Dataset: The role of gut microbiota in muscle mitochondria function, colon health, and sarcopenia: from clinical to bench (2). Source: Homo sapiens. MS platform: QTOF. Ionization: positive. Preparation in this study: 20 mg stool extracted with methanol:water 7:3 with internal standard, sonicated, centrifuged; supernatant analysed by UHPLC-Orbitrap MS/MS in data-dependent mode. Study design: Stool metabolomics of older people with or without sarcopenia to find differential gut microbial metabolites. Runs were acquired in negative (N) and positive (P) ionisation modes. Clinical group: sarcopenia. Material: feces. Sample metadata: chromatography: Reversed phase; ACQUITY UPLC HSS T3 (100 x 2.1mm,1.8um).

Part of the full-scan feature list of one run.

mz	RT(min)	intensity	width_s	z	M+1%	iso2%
225.114	2.77	2.9e2	3	-	-	-
241.155	2.78	6.9e2	3	-	-	-
211.096	2.78	5.6e2	6	-	-	-
181.097	2.78	5.5e2	3	-	-	-
261.125	2.78	3.9e2	2	-	-	-
367.150	2.78	1.1e3	3	-	-	-
272.232	2.78	8.6e2	4	-	-	-
279.133	2.78	5.2e2	3	-	-	-
174.149	2.78	5.0e2	2	-	-	-
339.152	2.78	4.0e2	4	-	-	-
627.187	2.78	3.6e2	9	-	-	-
156.102	2.79	1.0e3	18	-	-	-
487.141	2.79	8.1e2	6	-	-	-
153.054	2.79	3.5e2	11	-	-	-
239.139	2.80	1.1e3	6	-	-	-
335.170	2.80	1.0e3	4	-	-	-
255.132	2.80	8.6e2	4	-	-	-
253.105	2.80	6.7e2	20	-	-	-
300.190	2.80	6.4e2	3	-	-	-
161.108	2.80	5.4e2	3	-	-	-
349.089	2.80	5.3e2	3	-	-	-
225.159	2.80	3.9e2	3	-	-	-
275.141	2.80	3.7e2	3	-	-	-
156.138	2.80	3.4e2	2	-	-	-
277.118	2.80	3.1e2	4	-	-	-
250.107	2.81	1.4e3	3	-	-	-
313.186	2.81	1.2e3	5	-	-	-
201.070	2.81	9.7e2	3	-	-	-
213.112	2.81	6.1e2	31	-	-	-
483.146	2.82	1.4e3	3	1	21	-
102.092	2.82	1.2e3	3	-	-	-
310.147	2.82	1.1e3	3	-	-	-
196.097	2.82	9.5e2	5	-	-	-
229.068	2.82	4.8e2	2	-	-	-
482.186	2.82	3.4e2	5	-	-	-
238.106	2.82	3.3e2	4	-	-	-
298.176	2.83	7.8e2	4	-	-	-
229.097	2.83	7.7e2	5	-	-	-
315.173	2.83	4.6e2	4	-	-	-
271.109	2.83	4.3e2	4	-	-	-
